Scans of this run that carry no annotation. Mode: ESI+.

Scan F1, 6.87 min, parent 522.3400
strong (>30%): 104.1066 184.0730 185.0766
medium (5-30%): 105.1100 186.0775 504.3345 522.3450
weak (<5%): 106.1103 124.9999 167.9797 339.2786 458.4071 461.2053

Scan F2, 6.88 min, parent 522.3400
strong (>30%): 504.2852
medium (5-30%): 184.0193 185.0265 186.0170 503.3507
weak (<5%): 461.1445 486.3525 502.2907

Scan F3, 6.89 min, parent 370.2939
strong (>30%): 123.0449 154.0852 370.2967
medium (5-30%): 98.0406 199.0155 217.1537 243.1103 310.3037 339.3517
weak (<5%): 79.1119 95.0818 121.1044 149.1154 185.1106 226.1588 261.2865 288.3096 311.3688 328.0678 351.3310 352.3811 353.4201

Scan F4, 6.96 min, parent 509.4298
strong (>30%): 356.2128 385.1849 478.2850
medium (5-30%): 146.8949 154.0065 183.9651 363.2348 491.2580
weak (<5%): 123.0680 185.0594 227.1873 386.1865 449.1987 465.2386 490.2586

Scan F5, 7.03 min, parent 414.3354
strong (>30%): 414.2307 414.3362
weak (<5%): 413.2599 413.3415 414.4290 414.4779

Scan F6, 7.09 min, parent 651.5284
strong (>30%): 219.1741 595.2578
medium (5-30%): 163.1116 539.1942
weak (<5%): 184.0728 203.1409 341.2085 377.0911 433.1528 483.1327 593.3428 619.4298

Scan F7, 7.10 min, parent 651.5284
strong (>30%): 219.1328 595.1972
medium (5-30%): 593.3990 633.4537
weak (<5%): 203.0645 377.1046 520.3749 566.2855 591.3675 607.4151 619.4518 634.2942

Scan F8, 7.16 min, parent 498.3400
strong (>30%): 184.0730 185.0766 186.0774
weak (<5%): 104.1067 105.1100 200.1641 315.2831 480.3346 498.3336

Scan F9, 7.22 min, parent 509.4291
strong (>30%): 154.0708 356.1918
medium (5-30%): 146.9013 183.9691 385.3033 478.2885 491.2788
weak (<5%): 123.0895 184.9106 357.1101 363.2966 465.3066 473.2432 490.2328

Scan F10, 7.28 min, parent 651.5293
strong (>30%): 184.0729 219.1742 595.2548 619.4285
medium (5-30%): 163.1119 185.0761 198.9427 235.2270 321.7086 341.2055 355.2066 364.6714 407.4951 422.3691 539.1894 601.4183 613.2908 633.4523

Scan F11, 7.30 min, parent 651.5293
strong (>30%): 593.4933 595.2601 619.4984 633.3521
medium (5-30%): 184.0832 219.1472 306.0269 341.3162 376.3476 434.1266 548.1932 549.1896 559.4565 569.3076 577.5740 591.2833 592.3502 600.3622 601.3936 615.4817 620.4655 634.4373

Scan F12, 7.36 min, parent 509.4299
strong (>30%): 356.2608 509.4286
medium (5-30%): 154.0849 478.3673 491.3089
weak (<5%): 123.0763 184.1349 327.3597 357.3033 385.3233 449.0505 451.2350 453.3081 477.4710 479.3885 492.3633

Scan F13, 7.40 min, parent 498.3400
strong (>30%): 104.1067 184.0731 185.0767
medium (5-30%): 105.1100 186.0774 480.3352 498.3451
weak (<5%): 124.9996 258.1100 314.2770 315.2792 479.3321

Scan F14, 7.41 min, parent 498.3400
strong (>30%): 184.0639 479.3640
medium (5-30%): 104.1082 185.0462 480.2701
weak (<5%): 105.1121 186.0515

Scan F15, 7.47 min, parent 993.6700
strong (>30%): 104.1067 184.0730 496.3389 497.3422 498.3451
medium (5-30%): 105.1099 185.0766 186.0772 478.3278 479.3324 480.3346
weak (<5%): 124.9996 258.1098 259.1129 313.2736 314.2762

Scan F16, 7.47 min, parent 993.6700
strong (>30%): 496.3279 497.3220 498.3116 600.4200
medium (5-30%): 478.3129 479.3138 480.3195 511.3619 599.4076 601.4084
weak (<5%): 510.3265 512.3297 934.6350 975.6346

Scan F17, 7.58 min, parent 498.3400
strong (>30%): 104.1067 184.0730 185.0768 186.0774
medium (5-30%): 105.1099 480.3353 498.3441
weak (<5%): 106.1103 124.9994 258.1127 260.1146 313.2751 314.2784 315.2810 421.2592

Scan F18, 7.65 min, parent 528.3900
strong (>30%): 511.3911
medium (5-30%): 184.0472 510.3894
weak (<5%): 124.9683 506.1633

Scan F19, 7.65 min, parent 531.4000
strong (>30%): 104.1067 184.0730 185.0766
medium (5-30%): 105.1100 186.0773 513.3932 531.4026
weak (<5%): 106.1106 124.9990 347.3329 348.3397

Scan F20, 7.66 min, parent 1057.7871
strong (>30%): 104.1067 184.0730 529.3988
medium (5-30%): 511.3883
weak (<5%): 124.9995 258.1096 346.3329 528.3946 530.3976 543.4132

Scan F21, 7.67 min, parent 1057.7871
strong (>30%): 529.3455
medium (5-30%): 511.3323 543.3456 632.4378
weak (<5%): 528.5103 530.3216 631.5960 998.7639

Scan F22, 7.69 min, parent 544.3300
strong (>30%): 104.1067 485.2629
medium (5-30%): 544.3365
weak (<5%): 146.9816 184.0732 339.2891

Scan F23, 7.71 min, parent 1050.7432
strong (>30%): 104.1067 184.0730 522.3545 529.3988
medium (5-30%): 504.3438 511.3881
weak (<5%): 124.9997 258.1097 339.2892 346.3324 523.3544 528.3942

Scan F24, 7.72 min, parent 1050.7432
strong (>30%): 522.2743 529.3420 632.4062
medium (5-30%): 504.2733 511.2999 528.6392 536.3672 543.3571 625.4094
weak (<5%): 523.2980 624.5408 631.5154 991.6057 1032.6814

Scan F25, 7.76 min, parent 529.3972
strong (>30%): 104.1067 184.0731
medium (5-30%): 105.1100 185.0767 512.3913
weak (<5%): 124.9996 258.1102 347.3362

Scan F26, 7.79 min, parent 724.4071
strong (>30%): 581.2403 637.3045
medium (5-30%): 103.0758 132.0091 135.8707 153.0474 160.0244 165.0240 212.0068 260.0362 273.9679 283.1447 413.0096 477.9818 489.3054 568.1899 592.7158 631.4265 672.4102

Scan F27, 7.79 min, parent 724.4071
strong (>30%): 637.2578
medium (5-30%): 638.4449
weak (<5%): 183.9584 415.0126 420.1069 441.2405 443.6901 510.4440 572.4426 581.3452 626.6126 649.4826 654.4973 661.7582 666.4214 674.4255 683.4464 687.3315 690.2993 705.5475 706.7487

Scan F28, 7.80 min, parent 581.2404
strong (>30%): 337.0243 393.0870 525.1805 581.2438
medium (5-30%): 147.1171 239.0471 469.1180 526.1840
weak (<5%): 189.1641 227.0472 283.1098 295.1099 338.0276 394.0904 413.0549 470.1212

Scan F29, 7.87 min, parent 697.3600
strong (>30%): 637.2379
medium (5-30%): 638.3676 659.2875
weak (<5%): 184.1315 351.0132 369.1201 417.0948 419.1828 551.2587 555.4155 575.6401 581.1921 605.4815 633.4219 639.2946 660.2492 661.7126 678.5146 679.3445

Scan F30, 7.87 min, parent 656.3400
strong (>30%): 335.9772 473.3224 526.1574 583.2511 597.3210 639.3145
medium (5-30%): 127.0899 133.9120 182.0053 193.1476 207.9771 244.8227 246.1872 325.0999 465.0274 492.3953 515.6008

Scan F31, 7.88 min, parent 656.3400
strong (>30%): 639.2286
medium (5-30%): 597.2918 638.6096 656.3370
weak (<5%): 637.2465

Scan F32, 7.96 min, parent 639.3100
strong (>30%): 583.1451
medium (5-30%): 582.1885
weak (<5%): 359.2144 361.2496 526.0736 527.0548 581.1978

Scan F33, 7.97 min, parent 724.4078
strong (>30%): 637.3842 639.3732 666.4446 690.5355 705.5422
medium (5-30%): 184.0917 212.9198 397.1670 398.0286 472.1223 478.2051 499.2707 640.4962 646.7382 659.2699 664.2379 665.3602 669.6207 675.3658 689.5654 706.5117 707.3134

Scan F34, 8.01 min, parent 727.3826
strong (>30%): 369.1814 613.2687 669.3307
medium (5-30%): 313.1182 557.2057 727.3737
weak (<5%): 91.8859 116.1362 162.9611 187.1673 257.7761 311.2539 361.9912 501.6591 593.5847 595.8714 678.9876

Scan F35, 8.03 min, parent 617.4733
strong (>30%): 337.1702 339.1920
medium (5-30%): 338.1551 599.4139
weak (<5%): 335.2491

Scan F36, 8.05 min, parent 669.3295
strong (>30%): 369.1824 557.2057 613.2687 669.3314
medium (5-30%): 181.0260 245.0937 283.1091 313.1198
weak (<5%): 189.0311 227.0468 231.0780 239.0467 241.0624 257.0576 295.1092 297.1244 327.1357 339.1713 353.1874 383.1980 501.1438

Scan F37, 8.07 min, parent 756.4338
strong (>30%): 369.1824 613.2684 669.3314
medium (5-30%): 313.1201 557.2051
weak (<5%): 99.9565 153.9517 181.0257 283.1088 339.1750 380.0082 448.1608 526.1917 527.9778

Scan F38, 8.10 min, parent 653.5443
strong (>30%): 373.1233 375.1688 595.5307 598.3173 621.4648 635.3797 637.2626
medium (5-30%): 184.0108 262.0661 341.2691 369.3517 397.2229 439.1799 533.3105 593.3297 597.6683 603.3591 609.3115 610.7115 617.4235 631.4069 636.2394

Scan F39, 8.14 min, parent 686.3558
strong (>30%): 124.8824 255.2296 385.3036 416.6944 418.8773 468.1418 507.2252 565.2798 571.4003 607.7836
medium (5-30%): 98.9812

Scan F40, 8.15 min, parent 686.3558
strong (>30%): 669.3118
medium (5-30%): 468.0952 627.3752 668.4311
weak (<5%): 184.0031 255.1443 285.2047 343.3152 367.2603 425.2904 429.0843 469.0843 478.1018 504.3382 529.5966 569.4427 571.2177 605.1116 626.3940 628.3970 629.2974 667.6439

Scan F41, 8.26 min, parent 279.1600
strong (>30%): 204.9871 261.1605
medium (5-30%): 81.0915 95.0270 109.0361 122.9964 137.0471 148.9537 151.1097 165.0177 179.1822 181.0533 195.0633 209.0886 223.1408 243.1433
weak (<5%): 147.1484 167.1114 173.1341 177.0923 187.1258 219.1497

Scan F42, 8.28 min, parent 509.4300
strong (>30%): 154.0947 356.3163 492.3379
medium (5-30%): 104.0928 105.0440 184.0378 357.3544 427.2093 448.4777 466.2704 478.3689 491.4659
weak (<5%): 122.9771 155.1986 185.0611 428.1510 449.3394 450.4752 451.3150 473.4768 477.4247 479.4395

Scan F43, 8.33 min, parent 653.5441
strong (>30%): 184.0734 185.0757 373.1625 375.1841 511.2729 621.4503
medium (5-30%): 186.0746 286.2816 293.8669 410.3811 449.5115 459.0500 462.7041 466.2257 530.5646 617.8401 635.3990

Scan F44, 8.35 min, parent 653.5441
strong (>30%): 228.1756 336.3780 373.1550 545.5291 563.5109 569.2134 595.2789 621.4008 635.3245 636.3959
medium (5-30%): 186.0725 242.0649 374.3632 375.2821 491.2992 511.3074 517.3266 550.2199 571.2375 593.3738 597.1804 617.4176

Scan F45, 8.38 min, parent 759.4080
strong (>30%): 401.2083
medium (5-30%): 164.9207 241.0626 245.0937 701.3558
weak (<5%): 139.8201 184.0731 189.0301 261.2943 274.0044 292.0001 301.1574 315.1338 371.1979 412.9344 504.7487 645.3071 655.9636 677.4010

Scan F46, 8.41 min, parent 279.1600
strong (>30%): 204.9739 261.1787
medium (5-30%): 81.0493 95.1105 109.0587 122.9873 137.0612 148.9324 151.0890 165.0410 173.1418 181.1274 195.0815 209.1323 223.0791 243.1738
weak (<5%): 121.0468 161.0890 163.1646 177.1899 179.0949 191.1064

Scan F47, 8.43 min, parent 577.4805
strong (>30%): 541.4608 559.4713 577.4851
medium (5-30%): 95.0851 97.1008 109.1010 121.1010 123.1167 125.0959 139.1116 149.0232 171.1015 185.1172 193.0494 279.2316 375.3607 391.3556 415.3563 433.3665 513.4645 523.4501 558.4607

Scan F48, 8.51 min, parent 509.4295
strong (>30%): 356.1937
medium (5-30%): 154.0550 478.3845 491.2952
weak (<5%): 104.0907 105.1022 123.1015 357.1729 438.2632 448.3461 449.3729 451.1827 466.2604 473.3456

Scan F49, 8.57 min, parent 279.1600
strong (>30%): 204.9729 261.1623
medium (5-30%): 81.0719 95.0387 109.0590 123.0822 137.0531 148.9689 151.0372 163.0420 165.0398 179.1453 195.0879 209.0985 223.0862 243.1204
weak (<5%): 133.0590 173.1398 177.0859 181.0969 187.2332 191.0868

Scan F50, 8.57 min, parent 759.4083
strong (>30%): 184.0730 401.2084
medium (5-30%): 164.9199 241.0613 245.0943 283.2631 284.2640 639.4574 701.3550
weak (<5%): 126.9909 133.0869 183.9776 193.0048 280.1803 299.8183 304.9070 461.3531 677.3985 696.0517

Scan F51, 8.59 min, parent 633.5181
strong (>30%): 353.1994 355.2152
medium (5-30%): 335.1914 351.1850 373.2249 489.2855 548.3582 601.4749 615.4768
weak (<5%): 96.8667 108.9534 146.9830 180.0649 289.8477 337.2117 341.4193 394.0250 448.7066 563.2043 583.4565

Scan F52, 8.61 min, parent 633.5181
strong (>30%): 353.1964 355.2512 548.3541 615.4341
medium (5-30%): 337.0764 573.3799 575.2990 601.4149 616.4537
weak (<5%): 265.1356 335.2656 351.2411 359.4203 461.3094 535.4146 545.3986 551.5447 574.3120 583.4855 591.0136 597.4464 624.8006

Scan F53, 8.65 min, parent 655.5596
strong (>30%): 301.2108
medium (5-30%): 104.9920 184.0726 373.1650 375.1826 377.1979 573.4159
weak (<5%): 185.9501 262.0451 274.1684 395.1947 450.2573 490.2910 545.5969 599.2493 637.4222

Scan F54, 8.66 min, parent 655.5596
strong (>30%): 301.1703 375.1683 573.3622 620.2087
medium (5-30%): 373.1566 377.1581 517.3568 524.3510 531.3918 547.5022 565.5244 579.2506 595.3007 596.5257 597.4218 599.3044 619.5554 623.3529 637.5388 638.4058
weak (<5%): 376.1999 642.0341

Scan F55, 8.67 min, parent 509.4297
strong (>30%): 356.2691 478.3747
medium (5-30%): 154.0772 198.0843 491.4648
weak (<5%): 123.1462 227.1304 338.3088 357.3422 417.4667 438.3608 448.4019 449.3028 465.3456 466.2753 473.3259 477.4210 479.3559 492.3262 501.3283

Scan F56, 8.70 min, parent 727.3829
strong (>30%): 669.2457
medium (5-30%): 243.0051 369.7201 411.2115 430.2676 445.2223 523.9647 546.2734 601.2784 609.3904 639.4212 640.3458 645.5125 667.7017 670.4327 691.4590 709.4609 710.3818
weak (<5%): 471.4395 484.5047 686.2218 695.4818

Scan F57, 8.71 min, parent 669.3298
strong (>30%): 313.1197 369.1822 557.2055 613.2684 669.3309
medium (5-30%): 181.0259 245.0936 283.1090
weak (<5%): 175.0155 189.0309 227.0467 231.0782 239.0467 241.0624 257.0567 295.1090 297.1246 327.1351 339.1713 353.1866 383.1980 501.1440

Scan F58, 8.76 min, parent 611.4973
strong (>30%): 104.1068 176.9483 184.0722 252.8425 256.7943 317.2089 326.0914 338.3959 402.8479 443.4662 526.9336 579.4472 593.3604

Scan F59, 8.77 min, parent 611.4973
strong (>30%): 553.3317 579.3978 592.5609 593.4991
medium (5-30%): 277.3332 313.2089 317.1949 319.3824 355.1220 356.1505 418.3199 473.3460 511.2373 514.3054 548.2689 551.2701 554.1393 555.1176 558.5208 567.3385 575.5280 594.3975

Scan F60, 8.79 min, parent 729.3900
strong (>30%): 670.3902 671.3423
medium (5-30%): 614.3597 631.4265 644.3315 669.2599 711.4514
weak (<5%): 447.2659 472.2766 575.3922 599.4905 613.3607 621.2758 624.3722 643.4097 645.2355 652.6595 672.4114 691.5043 693.4860 697.4025 699.5149

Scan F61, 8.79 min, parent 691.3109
strong (>30%): 691.3113
medium (5-30%): 184.0730
weak (<5%): 185.0766

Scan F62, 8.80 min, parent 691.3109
strong (>30%): 184.0358
medium (5-30%): 185.1327 327.1720 571.5363 592.4581 593.5421 631.4423 633.4241 635.4039 647.3052 659.4559 673.4691 674.4244
weak (<5%): 411.3984 485.1546 606.3170 620.4606 660.9879

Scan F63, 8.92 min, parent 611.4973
strong (>30%): 355.1025 418.3994 558.4037 579.4504 593.5197
medium (5-30%): 183.0546 301.1985 311.2268 333.1938 356.0598 417.4881 442.3894 492.5479 509.3755 524.5701 551.4395 553.3714 555.2524 562.3257 575.4506 592.8598 594.5742

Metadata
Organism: Homo sapiens
MS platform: LTQ Velos ETD
Study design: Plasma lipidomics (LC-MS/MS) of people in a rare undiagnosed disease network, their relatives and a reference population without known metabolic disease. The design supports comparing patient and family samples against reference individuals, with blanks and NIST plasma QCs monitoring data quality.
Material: blood plasma
Clinical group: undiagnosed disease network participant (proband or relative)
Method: LC-MS/MS lipidomics positive mode
Study: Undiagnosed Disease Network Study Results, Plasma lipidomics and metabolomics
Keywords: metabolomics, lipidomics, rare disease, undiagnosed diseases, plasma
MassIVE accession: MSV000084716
